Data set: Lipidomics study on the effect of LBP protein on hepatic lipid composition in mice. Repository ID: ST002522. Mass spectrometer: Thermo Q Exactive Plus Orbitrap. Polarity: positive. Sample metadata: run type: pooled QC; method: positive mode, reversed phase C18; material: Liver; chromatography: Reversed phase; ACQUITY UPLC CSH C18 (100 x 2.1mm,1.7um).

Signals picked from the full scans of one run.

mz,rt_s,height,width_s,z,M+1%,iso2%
983.7898,937,2.7e6,7,-,-,-
982.7844,937,2.6e6,9,-,-,-
852.7131,937,2.1e6,4,-,-,-
952.8297,938,1.4e7,7,1,79,30
890.7785,938,1.3e7,6,-,-,-
938.8193,938,8.5e6,8,1,87,-
217.4319,938,5.4e6,8,-,-,-
776.7485,938,5.1e6,3,-,-,-
975.7354,938,3.5e6,4,-,-,-
595.4720,938,3.1e6,5,-,-,-
229.9423,938,1.8e6,6,-,-,-
881.7411,939,1.6e7,5,-,-,-
740.6753,939,1.2e7,5,1,33,-
872.7540,939,9.3e6,8,-,-,-
217.1810,939,8.9e6,8,2,20,-
625.5178,939,1.7e6,8,-,-,-
898.7704,940,1.4e7,21,1,27,-
873.6928,940,6.7e6,8,1,67,-
832.7300,940,6.5e6,15,1,49,-
926.8141,940,6.3e6,7,1,76,-
210.6773,940,5.0e6,6,-,-,-
912.8023,940,4.0e6,7,1,50,-
951.8152,940,3.8e6,23,-,-,-
966.8388,940,3.6e6,13,-,-,-
850.7839,940,3.1e6,5,1,60,-
802.7632,940,3.0e6,4,-,-,-
210.9284,940,2.6e6,5,-,-,-
836.7696,940,2.2e6,4,-,-,-
210.9340,940,1.8e6,4,-,-,-
634.5417,940,1.3e6,6,-,-,-
899.7087,941,9.7e6,11,1,76,-
836.7321,941,5.6e6,5,-,-,-
577.5166,941,2.5e6,18,-,-,-
941.7971,941,2.3e6,4,-,-,-
876.7995,943,1.4e7,5,1,54,-
862.7867,943,8.9e6,4,1,57,-
1030.8782,943,6.8e6,4,-,-,-
951.7394,943,6.6e6,5,-,-,-
495.4394,943,6.4e6,6,-,-,-
1016.8653,943,4.1e6,4,-,-,-
797.6615,943,4.0e6,4,-,-,-
849.7677,943,2.4e6,4,-,-,-
925.7228,944,1.7e7,5,1,61,23
230.4393,944,1.6e7,6,-,-,-
1004.8628,944,1.6e7,5,1,77,28
990.8487,944,1.3e7,6,1,60,19
230.1959,944,1.3e7,6,2,21,-
921.8788,944,9.3e6,5,-,-,-
519.4397,944,9.1e6,5,1,39,-
976.8284,944,8.3e6,6,1,51,-
230.4467,944,8.2e6,6,-,-,-
888.8033,944,6.8e6,5,1,71,-
975.8196,944,6.5e6,7,-,-,-
903.7411,944,6.0e6,6,1,68,-
961.7955,944,5.0e6,8,1,52,-
823.6769,944,4.9e6,9,1,51,-
236.9433,944,4.2e6,5,-,-,-
236.9501,944,1.8e6,5,-,-,-
921.6623,945,1.0e7,5,-,-,-
204.6774,945,8.8e6,7,-,-,-
902.8152,945,8.5e6,8,1,76,-
204.9283,945,5.0e6,7,-,-,-
521.4556,945,4.7e6,5,-,-,-
204.6833,945,4.4e6,10,-,-,-
875.7818,945,3.5e6,14,-,-,-
522.4593,945,3.3e6,5,-,-,-
859.7503,945,3.2e6,13,-,-,-
862.7456,946,9.1e6,5,-,-,-
1472.0375,946,7.0e6,9,1,57,-
623.5030,946,6.8e6,15,1,49,-
892.7924,946,6.0e6,6,1,48,-
1445.0146,946,3.3e6,10,-,-,-
958.7841,947,7.8e6,7,1,70,-
914.8173,947,7.8e6,8,1,77,-
1022.8157,947,7.2e6,7,1,72,29
979.8502,947,6.6e6,6,-,-,-
849.6924,947,5.2e6,8,1,74,-
545.4560,947,3.8e6,7,-,-,-
1722.4610,947,3.4e6,7,-,-,-
274.2734,947,2.7e6,18,-,-,-
211.1812,948,1.6e7,6,2,17,-
547.4709,948,1.3e7,7,1,47,-
928.8312,948,1.2e7,7,1,68,-
211.4320,948,9.4e6,6,-,-,-
236.1887,948,6.9e6,5,-,-,-
211.1874,948,6.0e6,10,-,-,-
827.7111,948,5.5e6,8,1,67,-
211.4380,948,3.9e6,10,-,-,-
242.6929,948,3.7e6,5,-,-,-
1646.4268,948,3.5e6,6,-,-,-
1748.4718,948,3.3e6,9,-,-,-
875.7073,949,1.3e7,6,1,46,-
853.7264,949,7.9e6,16,-,-,-
1697.4521,949,6.6e6,6,1,100,74
1455.0138,949,2.2e6,9,-,-,-
217.6915,950,1.2e7,9,-,-,-
871.6565,950,8.3e6,16,-,-,-
217.9424,950,7.1e6,14,-,-,-
1672.4440,950,4.4e6,5,-,-,-
269.2257,952,1.3e7,5,-,-,-
1723.4709,952,6.1e6,9,1,123,-
1747.4722,952,3.5e6,8,-,-,-
901.7230,952,1.4e7,5,1,69,-
571.4710,952,6.2e6,5,-,-,-
549.4863,952,5.6e6,9,-,-,-
879.7417,953,1.5e7,5,-,-,-
1749.4873,953,5.9e6,6,1,137,-
1776.5067,953,5.2e6,4,-,-,-
301.2290,954,1.1e7,23,-,-,-
914.7772,954,7.1e6,14,1,90,-
218.1926,954,3.1e6,11,-,-,-
1773.4872,956,3.3e6,6,-,-,-
921.6618,957,1.7e7,3,-,-,-
990.8478,957,1.6e7,5,1,67,-
921.8784,957,1.6e7,6,-,-,-
230.4466,957,1.3e7,4,-,-,-
925.7263,957,8.5e6,10,-,-,-
301.2220,957,8.0e6,10,-,-,-
236.9432,958,1.2e7,6,-,-,-
903.7411,958,9.2e6,4,1,45,-
236.6998,958,8.9e6,5,-,-,-
1030.8772,958,6.8e6,9,1,88,-
236.9505,958,6.1e6,6,-,-,-
1016.8643,958,5.4e6,9,1,70,-
598.4907,959,2.9e6,10,-,-,-
876.7107,960,4.5e6,6,-,-,-
951.7408,961,6.7e6,10,1,50,-
926.7270,961,6.5e6,10,-,-,-
918.8075,962,3.7e6,4,-,-,-
892.7949,962,3.4e6,4,-,-,-
888.7617,963,1.0e7,6,-,-,-
928.8299,963,6.7e6,6,-,-,-
942.8429,963,6.7e6,4,-,-,-
927.8153,963,4.5e6,16,-,-,-
214.6854,963,3.6e6,4,-,-,-
571.4714,963,2.8e6,4,-,-,-
953.7529,964,7.2e6,4,-,-,-
1018.8778,964,6.5e6,7,-,-,-
968.8568,964,5.2e6,6,-,-,-
1032.8923,964,4.8e6,6,-,-,-
211.1816,964,3.4e6,4,-,-,-
976.8245,965,1.5e7,11,1,68,-
1006.8786,965,1.4e7,7,1,68,-
237.1963,965,7.6e6,5,-,-,-
625.5187,965,5.5e6,8,-,-,-
237.4475,965,4.5e6,6,-,-,-
878.8149,965,3.4e6,6,-,-,-
651.5337,965,2.9e6,4,-,-,-
992.8637,966,1.1e7,6,1,74,-
901.7237,966,1.0e7,11,-,-,-
927.7382,966,7.7e6,7,1,70,-
938.8045,966,4.0e6,5,-,-,-
224.1959,967,1.7e7,6,-,-,-
230.6999,967,1.4e7,6,2,21,-
896.8513,967,1.4e7,7,-,-,-
224.4466,967,1.1e7,6,-,-,-
230.9507,967,9.5e6,7,-,-,-
879.7425,967,9.2e6,6,-,-,-
905.7572,967,7.7e6,5,1,48,-
623.5034,967,7.4e6,7,1,58,-
1775.5009,967,2.9e6,8,-,-,-
901.7780,967,2.8e6,4,-,-,-
931.7721,967,2.6e6,6,-,-,-
521.4556,968,6.2e6,4,-,-,-
1700.4757,968,4.2e6,5,-,-,-
626.5224,968,2.8e6,4,-,-,-
960.7989,969,1.5e7,4,1,69,33
1024.8303,969,5.8e6,9,1,69,-
1725.4857,969,4.4e6,4,1,126,-
578.5210,969,2.0e6,8,-,-,-
205.1812,970,1.4e7,4,-,-,-
904.8288,970,1.0e7,4,-,-,-
205.4321,970,7.8e6,4,-,-,-
890.8177,970,6.2e6,6,-,-,-
916.8319,972,1.7e7,4,1,59,-
211.9421,972,1.4e7,4,-,-,-
851.7090,972,8.9e6,4,-,-,-
872.3143,973,4.3e6,7,-,-,-
877.7228,974,1.2e7,7,1,57,-
301.2230,974,1.1e7,11,-,-,-
218.9418,974,3.3e6,5,-,-,-
224.9502,975,1.1e7,5,-,-,-
899.7020,975,8.8e6,5,-,-,-
904.7402,975,5.6e6,4,-,-,-
968.8617,976,1.4e7,10,1,66,-
899.6819,976,1.3e7,8,-,-,-
929.8335,976,5.2e6,11,-,-,-
955.8491,976,4.6e6,4,-,-,-
881.7558,977,1.1e7,6,-,-,-
269.2257,977,1.1e7,4,-,-,-
552.5059,978,4.2e6,3,-,-,-
230.6998,978,1.4e7,4,-,-,-
301.2316,978,9.4e6,3,-,-,-
980.8617,978,8.8e6,4,1,85,-
230.9505,978,8.5e6,6,-,-,-
966.8473,978,6.5e6,3,-,-,-
1032.8923,978,4.3e6,7,-,-,-
846.8013,978,3.8e6,4,-,-,-
224.4461,978,3.6e6,5,-,-,-
224.1888,979,1.2e7,4,-,-,-
